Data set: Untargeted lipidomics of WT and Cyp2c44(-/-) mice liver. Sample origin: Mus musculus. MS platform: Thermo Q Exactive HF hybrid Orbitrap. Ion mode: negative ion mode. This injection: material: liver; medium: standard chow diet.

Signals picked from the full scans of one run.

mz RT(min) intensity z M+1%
527.3959 5.76 3.1e5 - -
471.3702 5.76 3.0e5 - -
443.3023 5.76 2.8e5 - -
417.2869 5.76 2.7e5 - -
581.4065 5.76 2.7e5 - -
471.4064 5.76 2.6e5 - -
513.4170 5.76 2.6e5 - -
509.4205 5.76 2.6e5 - -
520.3048 5.76 2.6e5 - -
313.1306 5.76 2.6e5 - -
461.2407 5.76 2.4e5 - -
381.2655 5.76 2.0e5 - -
385.2969 5.76 2.0e5 - -
445.2089 5.76 1.9e5 - -
621.4381 5.76 1.9e5 - -
455.3391 5.76 1.8e5 - -
588.3313 5.76 1.8e5 - -
341.2337 5.76 1.7e5 - -
248.9608 5.76 1.7e5 - -
309.1735 5.76 1.6e5 - -
669.4579 5.76 1.6e5 - -
543.4279 5.76 1.6e5 - -
319.1407 5.76 1.5e5 - -
597.4023 5.76 1.5e5 - -
635.4531 5.76 1.4e5 - -
623.4889 5.76 1.4e5 - -
443.1930 5.76 1.3e5 - -
345.1200 5.76 1.3e5 - -
725.4847 5.76 1.3e5 - -
473.2034 5.76 1.3e5 - -
357.2290 5.76 1.2e5 - -
654.4662 5.76 1.2e5 - -
753.5161 5.76 1.2e5 - -
399.2033 5.76 1.2e5 - -
483.3341 5.76 1.2e5 - -
755.5317 5.76 1.1e5 - -
297.2079 5.76 1.1e5 - -
892.4777 5.76 9.7e4 - -
389.2472 5.78 8.0e5 - -
692.4124 5.78 2.0e5 - -
592.3262 5.78 1.4e5 - -
667.4423 5.78 1.1e5 - -
686.3652 5.78 1.0e5 - -
466.2943 5.80 1.1e6 - -
426.3024 5.80 4.9e5 1 45
860.4924 5.80 7.7e4 - -
667.3080 5.82 4.5e5 - -
578.3449 5.82 2.2e5 - -
701.3521 5.83 3.2e5 - -
683.3413 5.83 2.4e5 1 41
602.3485 5.85 8.0e5 - -
312.2553 5.85 4.9e5 - -
704.4145 5.87 5.1e5 - -
590.3471 5.87 3.1e5 - -
680.4152 5.87 2.8e5 - -
604.3260 5.87 2.8e5 - -
489.2772 5.87 2.7e5 - -
493.3179 5.87 1.9e5 - -
608.3207 5.89 1.1e6 1 32
438.2996 5.89 1.0e6 1 28
423.3488 5.89 9.4e5 1 31
473.2834 5.89 5.2e5 - -
696.3734 5.89 4.3e5 - -
422.1413 5.89 4.0e5 - -
265.1483 5.89 3.6e5 - -
614.3464 5.89 3.5e5 - -
411.3125 5.89 3.4e5 - -
710.3894 5.89 2.3e5 - -
407.2811 5.89 2.3e5 - -
626.3295 5.89 2.0e5 - -
688.3841 5.89 1.5e5 - -
351.1219 5.89 1.4e5 - -
427.3796 5.89 1.2e5 - -
299.2235 5.89 1.1e5 - -
233.1033 5.89 1.1e5 - -
547.3794 5.89 1.1e5 - -
493.3905 5.91 8.7e5 1 34
415.2710 5.91 7.8e5 - -
654.3605 5.91 7.7e5 1 54
792.4682 5.91 4.8e5 1 42
715.3684 5.91 4.4e5 1 39
465.3591 5.91 4.2e5 - -
503.3519 5.91 4.0e5 - -
580.3625 5.91 3.6e5 1 44
412.1121 5.91 3.6e5 - -
604.3625 5.91 3.1e5 - -
248.9607 5.91 3.0e5 - -
530.3705 5.91 3.0e5 - -
397.2601 5.91 3.0e5 - -
323.2237 5.91 1.9e5 - -
668.3785 5.91 1.9e5 - -
423.1437 5.91 1.9e5 - -
255.1241 5.91 1.8e5 - -
600.3844 5.91 1.7e5 - -
897.4941 5.91 1.7e5 - -
293.1779 5.91 1.6e5 - -
274.1015 5.91 1.6e5 - -
269.1762 5.91 1.4e5 - -
259.1552 5.91 1.4e5 - -
473.3405 5.91 1.4e5 - -
653.4271 5.91 1.3e5 - -
498.3889 5.91 1.2e5 - -
587.4098 5.91 1.2e5 - -
283.1555 5.91 1.1e5 - -
231.1240 5.91 1.1e5 - -
327.2187 5.91 1.1e5 - -
727.4994 5.91 1.1e5 - -
656.4812 5.91 1.0e5 - -
906.5375 5.91 1.0e5 - -
574.3965 5.91 9.6e4 - -
365.2377 5.93 8.0e5 - -
462.2999 5.93 7.3e5 1 24
347.2600 5.93 6.7e5 - -
757.4150 5.93 4.6e5 1 52
978.5215 5.93 1.9e5 - -
440.3469 5.93 1.3e5 - -
982.4785 5.93 1.1e5 - -
622.3364 5.95 5.0e5 1 28
716.4150 5.95 3.2e5 - -
628.3623 5.95 2.8e5 - -
550.3163 5.95 1.8e5 - -
400.2871 5.95 1.5e5 - -
333.2210 5.97 4.8e5 - -
595.4948 5.97 3.0e5 - -
770.4625 5.97 2.4e5 - -
411.2376 5.97 2.3e5 - -
564.3313 5.97 1.7e5 - -
620.3566 5.97 1.5e5 - -
369.3382 5.97 1.1e5 - -
947.5361 5.97 1.1e5 - -
930.5403 5.97 7.8e4 - -
387.2760 5.99 7.1e5 - -
343.2497 5.99 4.4e5 - -
465.3954 5.99 3.7e5 - -
367.3223 5.99 2.9e5 - -
253.1086 5.99 8.5e4 - -
211.0979 5.99 7.9e4 - -
338.2710 6.01 6.6e5 - -
559.3214 6.01 5.3e5 - -
464.3149 6.01 4.2e5 - -
736.4057 6.01 2.5e5 - -
401.2918 6.01 1.5e5 - -
655.4423 6.01 9.8e4 - -
818.4848 6.01 8.0e4 - -
603.3545 6.03 4.2e5 - -
812.4588 6.03 1.1e5 - -
892.4798 6.03 7.8e4 - -
704.4147 6.05 9.4e5 1 42
694.4306 6.05 8.5e5 1 43
373.2753 6.07 4.3e5 - -
618.3426 6.08 8.1e5 - -
315.2339 6.08 6.5e5 - -
397.3328 6.08 6.4e5 - -
492.3104 6.08 3.5e5 - -
435.3484 6.08 2.9e5 - -
511.4008 6.10 1.1e6 1 38
299.2598 6.10 1.1e6 1 27
725.3865 6.10 1.1e6 1 34
265.1482 6.10 9.8e5 - -
231.0876 6.10 9.0e5 - -
567.4268 6.10 9.0e5 1 44
858.4776 6.10 8.1e5 1 46
514.1663 6.10 8.0e5 1 36
415.2709 6.10 7.7e5 - -
473.2833 6.10 7.5e5 - -
479.3748 6.10 7.3e5 - -
567.4628 6.10 6.7e5 - -
497.4219 6.10 6.6e5 - -
597.4375 6.10 6.6e5 1 36
569.4422 6.10 6.4e5 1 42
328.1255 6.10 6.4e5 - -
739.3680 6.10 6.3e5 - -
549.4168 6.10 6.2e5 1 35
637.4685 6.10 5.8e5 1 35
643.4756 6.10 5.6e5 - -
493.3904 6.10 5.6e5 1 33
535.4374 6.10 5.4e5 1 41
611.4522 6.10 5.2e5 - -
539.3966 6.10 5.2e5 1 29
329.1613 6.10 5.0e5 - -
738.4226 6.10 5.0e5 - -
553.4119 6.10 4.9e5 - -
389.1826 6.10 4.9e5 - -
461.2403 6.10 4.8e5 - -
214.9693 6.10 4.8e5 - -
606.3407 6.10 4.8e5 - -
579.4268 6.10 4.8e5 - -
583.4221 6.10 4.6e5 - -
609.4386 6.10 4.5e5 - -
375.1669 6.10 4.4e5 - -
413.2914 6.10 4.4e5 - -
607.4581 6.10 4.2e5 - -
653.4633 6.10 4.1e5 - -
441.3590 6.10 4.0e5 - -
419.1927 6.10 4.0e5 - -
639.4473 6.10 4.0e5 - -
525.3809 6.10 4.0e5 - -
565.4113 6.10 4.0e5 - -
592.3258 6.10 3.9e5 - -
309.1747 6.10 3.9e5 - -
